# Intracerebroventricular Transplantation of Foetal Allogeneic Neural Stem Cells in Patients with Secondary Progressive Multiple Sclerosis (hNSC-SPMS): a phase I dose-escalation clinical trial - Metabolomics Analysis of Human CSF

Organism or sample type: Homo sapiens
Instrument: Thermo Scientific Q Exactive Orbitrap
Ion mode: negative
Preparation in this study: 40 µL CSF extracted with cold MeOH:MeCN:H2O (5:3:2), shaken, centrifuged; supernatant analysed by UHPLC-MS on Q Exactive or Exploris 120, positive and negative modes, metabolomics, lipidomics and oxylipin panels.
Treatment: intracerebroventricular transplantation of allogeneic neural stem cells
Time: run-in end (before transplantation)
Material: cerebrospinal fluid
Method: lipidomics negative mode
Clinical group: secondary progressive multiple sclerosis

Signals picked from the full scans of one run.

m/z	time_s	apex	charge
450.9804	23	3.1e5	-
368.9771	23	2.4e5	-
225.0074	23	2.3e5	-
590.9680	23	1.9e5	-
141.0522	23	1.8e5	-
286.9741	23	1.6e5	-
672.9716	23	1.6e5	-
680.9589	23	1.4e5	-
598.9555	23	1.4e5	-
344.9328	23	1.3e5	-
508.9647	23	1.2e5	-
762.9620	23	1.2e5	-
396.9718	24	1.9e5	-
642.9816	24	1.4e5	-
560.9783	24	1.3e5	-
478.9751	24	1.3e5	-
331.0003	24	1.2e5	-
261.0986	25	4.2e5	-
365.0318	25	1.2e5	1
283.0288	29	1.7e5	1
165.0400	31	3.7e6	1
149.0086	31	2.2e6	1
166.0396	31	3.9e5	-
150.0082	31	2.3e5	1
241.0389	32	2.2e5	-
162.8926	46	1.3e5	-
178.0978	46	1.4e5	-
222.6832	67	1.4e5	-
223.3762	68	3.3e5	-
222.6787	68	2.0e5	-
141.0158	70	3.2e5	-
187.0091	73	1.3e5	-
141.0158	79	2.5e5	-
222.6830	80	1.5e5	-
202.0256	81	2.4e5	-
317.0370	82	9.5e5	-
318.0363	82	1.8e5	-
319.0336	82	1.3e5	1
331.0528	82	1.6e5	1
203.0226	83	3.1e5	-
299.0437	84	2.6e5	-
166.0864	84	1.5e5	-
223.3796	86	1.3e5	-
239.0594	87	5.9e7	-
240.0590	87	7.7e6	1
241.0563	87	6.3e6	1
473.2181	87	2.1e6	1
226.0242	87	1.4e6	1
223.0279	87	1.6e8	1
227.0216	87	5.8e5	-
223.3754	87	3.8e5	1
222.6783	87	2.8e5	-
438.8294	87	2.0e5	-
239.4455	87	1.2e5	-
283.0857	87	1.2e5	-
321.0503	87	2.4e5	1
321.0622	87	1.5e5	-
297.0471	88	1.8e6	-
261.0418	88	1.2e5	-
298.0461	88	3.5e5	-
141.0158	88	2.4e5	1
141.0158	91	2.2e5	-
225.0074	95	4.0e5	1
331.0528	101	2.8e5	-
314.0789	101	2.4e6	-
315.0753	101	1.4e6	-
315.0583	101	3.9e5	-
141.0158	102	1.8e5	-
459.2030	103	1.4e5	1
473.2183	104	3.3e6	1
299.0809	106	5.3e6	-
300.0804	106	8.0e5	1
301.0776	106	5.3e5	1
285.0654	106	5.0e5	-
167.0193	106	2.9e5	1
209.0303	106	1.3e5	-
297.1531	113	1.5e5	-
301.0059	113	1.3e5	-
359.0478	114	2.1e5	1
371.0660	115	1.3e6	1
307.1917	117	1.3e5	1
339.2002	119	1.9e5	1
150.0081	119	2.2e6	-
151.0054	119	1.5e6	-
150.0117	119	7.2e5	-
150.9878	119	2.0e5	-
164.8173	119	1.5e5	-
165.2614	119	1.4e5	-
148.8175	119	1.3e5	-
389.0767	120	3.6e7	1
313.0787	120	1.9e7	1
297.0472	120	1.5e7	-
298.0467	120	2.9e6	-
299.0440	120	2.0e6	1
449.0978	120	1.8e6	1
435.0821	120	1.5e6	1
449.0437	120	8.6e5	1
317.0370	120	8.3e5	-
671.1002	120	4.4e5	1
599.0605	120	3.8e5	1
393.0692	120	3.7e5	1
316.0746	120	3.2e5	1
471.0799	120	2.5e5	1
521.0830	120	2.0e5	1
318.0361	120	1.6e5	-
505.0519	120	1.5e5	1
135.0471	120	1.4e5	-
317.0717	120	1.2e5	-
319.0335	120	1.2e5	-
425.0535	121	1.3e6	1
311.1690	122	4.6e5	1
205.1593	123	1.8e5	1
233.1545	123	1.6e5	1
199.1698	126	1.8e5	-
325.1844	130	4.2e5	1
403.0921	131	3.4e6	1
361.2598	131	2.2e5	1
406.0889	132	1.3e5	-
224.0276	134	2.0e7	-
241.0629	134	5.9e5	-
226.0286	134	3.8e5	-
321.0503	134	3.7e5	1
497.0930	134	3.5e5	1
141.0158	134	1.8e5	-
243.0532	134	1.6e5	-
227.0287	134	1.6e5	-
242.0608	134	1.3e5	-
283.0857	134	1.9e5	-
432.0332	134	1.2e5	-
223.3760	135	2.8e5	-
433.3171	135	1.6e5	1
373.0994	136	1.9e5	1
339.2001	138	2.8e5	1
449.0612	138	2.7e5	-
388.0973	138	1.3e5	-
469.0875	138	1.7e5	1
165.0399	139	5.5e7	1
149.0085	139	4.2e7	1
166.0395	139	5.9e6	1
150.0081	139	4.4e6	1
209.0666	139	1.7e6	1
150.9878	139	3.7e5	-
167.0192	139	3.3e5	-
210.0658	139	1.6e5	-
247.0439	139	1.3e5	-
373.0453	139	4.6e6	1
164.8170	139	1.9e5	-
376.0419	139	1.8e5	-
152.9671	139	1.3e5	-
165.2614	140	2.8e5	1
222.6779	140	2.3e5	-
282.9948	140	2.3e5	-
388.2696	140	2.0e5	-
226.9866	140	1.7e5	-
389.0767	141	6.7e7	1
449.0977	141	3.4e6	1
435.0820	141	2.8e6	1
599.0604	141	2.2e6	1
425.0534	141	1.9e6	1
671.1002	141	1.9e6	1
317.0370	141	1.5e6	-
377.0040	141	8.7e5	1
393.0698	141	6.9e5	1
471.0800	141	5.2e5	1
452.0725	141	4.2e5	1
433.0665	141	4.1e5	1
389.8788	141	3.4e5	1
509.0100	141	3.4e5	1
318.0360	141	3.2e5	-
509.0644	141	3.2e5	1
359.0844	141	2.7e5	1
419.0505	141	2.6e5	1
431.3016	141	2.4e5	1
743.1397	141	2.1e5	1
319.0335	141	2.0e5	-
388.2819	141	1.5e5	-
581.0492	141	1.5e5	1
375.0251	141	1.4e5	1
457.0644	141	1.3e5	-
531.0462	141	1.2e5	1
164.8204	141	1.2e5	-
449.0435	141	5.1e6	1
304.9644	141	3.5e5	-
222.6831	141	1.5e5	-
429.0466	141	1.3e5	1
347.0114	141	1.2e5	-
577.0675	142	1.5e5	1
255.2329	142	7.4e6	1
645.3174	142	3.5e5	1
337.2365	142	1.6e5	-
313.0958	143	1.5e5	-
695.3122	144	4.4e5	1
205.1591	144	3.6e5	1
571.1116	146	6.4e5	1
390.2944	146	3.5e5	1
281.2489	146	2.5e5	-
313.0786	146	1.4e7	-
314.0779	146	2.7e6	-
315.0751	146	1.8e6	1
581.1405	146	6.0e5	1
223.3788	146	3.0e5	-
315.0584	146	2.7e5	-
242.0609	146	2.5e5	-
242.0557	147	6.5e5	1
637.0344	147	2.3e5	1
636.0370	147	1.6e5	-
222.6784	148	7.8e5	-
463.0592	148	5.4e5	1
238.6712	148	2.6e5	-
227.2013	149	6.3e5	1
505.0518	149	1.3e5	-
222.9364	149	1.2e5	-
222.9348	149	1.9e5	-
523.0616	150	4.1e5	-
166.0864	150	2.3e5	1
525.0598	150	1.3e5	1
283.1663	150	1.2e5	-
403.0921	151	9.0e6	1
387.0610	151	4.0e5	-
331.0527	151	2.1e5	-
224.0280	152	4.7e7	1
223.3752	152	1.1e6	1
222.6834	152	4.8e5	-
239.4455	152	3.7e5	-
283.0858	152	2.8e5	-
227.0038	152	1.5e5	-
238.6767	152	1.3e5	-
242.0384	152	1.3e5	-
223.0279	153	2.6e8	-
239.0594	153	8.6e7	-
225.0249	153	2.8e7	1
240.0590	153	1.1e7	1
241.0564	153	8.9e6	-
222.6788	153	9.2e5	-
321.0503	153	4.6e5	1
243.0532	153	3.7e5	-
438.8283	153	3.5e5	-
361.2598	153	3.4e5	1
238.6720	153	3.1e5	-
865.2144	153	2.5e5	1
141.0158	153	2.0e5	-
206.9962	153	1.7e5	-
432.0329	153	1.5e5	-
335.5724	153	1.5e5	-
223.6759	153	1.3e5	-
923.2401	153	1.8e7	1
743.1396	153	1.2e6	1
375.0416	153	8.0e5	-
815.1797	153	6.9e5	1
317.0369	153	6.0e5	1
301.0056	153	4.3e5	1
524.1121	153	3.2e5	1
746.1385	153	3.2e5	-
818.1769	153	2.0e5	-
613.1307	153	1.9e5	-
343.0528	153	1.8e5	-
499.0718	153	1.6e5	1
228.9658	153	1.6e5	-
834.1906	153	1.5e5	-
271.0131	153	1.3e5	-
595.1205	154	4.9e5	-
510.1197	154	4.7e5	-
226.0068	154	2.1e5	-
223.1223	155	1.5e5	-
150.9877	155	1.4e5	-
222.9375	155	1.4e5	-
850.2210	155	1.4e5	-
281.0159	155	1.3e5	-
433.0292	155	1.3e5	-
460.0914	156	3.4e5	-
655.1593	157	5.7e5	1
645.1304	157	4.6e5	1
135.0471	157	2.0e5	-
672.1481	157	1.4e5	-
225.0073	158	1.2e6	-
387.0975	158	9.6e5	1
241.2169	158	3.0e5	-
475.1310	158	1.5e5	-
447.0643	158	1.9e6	1
507.0860	158	5.5e5	1
507.0311	158	1.7e5	-
493.0693	158	1.2e5	-
417.3227	158	1.1e5	-
135.0471	159	2.0e5	-
579.0675	160	1.6e5	-
453.0369	160	1.5e5	-
449.0436	161	7.6e6	1
575.0699	161	9.3e5	1
602.0892	161	6.1e5	-
509.0644	161	5.0e5	-
378.0035	161	3.2e5	-
623.1260	161	2.8e5	1
379.0008	161	2.2e5	-
893.1567	161	2.1e5	1
1001.2151	161	1.7e5	-
531.0466	161	1.4e5	-
1003.2163	161	1.2e5	-
437.0253	162	1.5e5	-
377.0037	163	1.2e6	-
695.3124	163	1.0e6	1
304.9645	163	4.4e5	-
999.2576	163	1.7e5	-
420.0522	163	1.6e5	-
232.9241	163	1.5e5	-
511.0624	163	1.5e5	-
571.1115	164	6.8e5	1
581.1403	164	6.3e5	1
357.0139	164	5.7e5	1
603.0882	164	3.9e5	1
135.0470	164	3.0e5	-
396.0702	164	2.1e5	-
510.0658	164	1.9e5	-
1078.2515	164	1.6e5	-
224.3776	164	1.5e5	-
659.0267	164	1.5e5	-
223.1227	164	1.4e5	-
297.0471	165	2.3e7	-
255.2328	165	1.1e7	1
298.0462	165	4.4e6	-
299.0438	165	2.8e6	-
311.0993	165	2.6e6	1
222.6782	165	8.4e5	-
395.0686	165	4.2e5	-
315.0584	165	4.1e5	-
431.0331	165	3.9e5	-
158.9744	165	3.5e5	-
337.2362	165	2.5e5	-
238.6712	165	2.5e5	-
223.1186	165	1.9e5	-
221.0486	165	1.9e5	-
301.0409	165	1.9e5	-
598.0810	165	1.3e5	-
179.9051	165	1.2e5	-
599.0602	166	1.8e6	1
509.0098	166	5.5e5	1
300.0256	166	4.8e5	-
662.0556	166	3.8e5	1
418.9602	166	1.3e5	-
1062.1855	166	1.3e5	-
389.2911	167	2.3e6	1
635.0370	167	1.1e6	1
463.0605	167	8.7e5	1
717.3570	167	2.8e5	1
759.0426	167	1.7e5	-
460.0917	168	4.3e5	-
146.9649	168	1.3e5	-
281.2488	169	4.5e5	-
523.0615	169	4.4e5	1
433.0114	169	1.7e5	-
299.0265	170	2.4e6	-
530.1368	170	1.2e5	-
460.0776	170	7.1e5	-
301.0232	170	3.1e5	-
985.2064	170	1.3e5	-
983.2056	170	1.2e5	-
269.2486	171	2.1e5	-
461.3895	171	1.4e5	-
582.0496	172	2.8e5	-
141.0157	172	2.1e5	-
242.1758	172	1.2e5	-
461.1162	173	4.5e8	1
923.2399	173	4.7e7	1
465.1096	173	9.3e6	1
507.1213	173	6.1e6	1
497.0926	173	2.6e6	1
815.1793	173	1.8e6	1
317.0368	173	7.1e5	1
683.1732	173	6.9e5	1
431.1236	173	4.2e5	-
501.0869	173	3.5e5	-
431.0864	173	3.2e5	-
393.0706	173	2.6e5	-
597.0795	173	2.5e5	1
529.1036	173	2.5e5	-
461.3986	173	2.4e5	-
504.1220	173	2.4e5	-
460.8451	173	2.4e5	-
653.0877	173	2.1e5	-
583.0485	173	2.1e5	-
654.0898	173	2.0e5	-
748.1433	173	2.0e5	-
226.9867	173	1.2e5	-
521.1369	173	2.9e7	1
389.0766	173	1.7e7	1
371.0660	173	5.3e6	1
593.1224	173	4.7e6	1
543.1211	173	1.3e6	1
525.1319	173	9.0e5	1
734.0956	173	6.5e5	1
833.1895	173	6.1e5	1
1134.2235	173	5.2e5	1
1133.2246	173	3.3e5	-
359.0837	173	3.1e5	-
339.0024	173	2.8e5	-
460.8364	173	2.6e5	-
905.2290	173	2.6e5	-
906.2294	173	2.6e5	1
449.0986	173	2.2e5	-
432.1236	173	2.1e5	-
551.1475	173	1.7e5	-
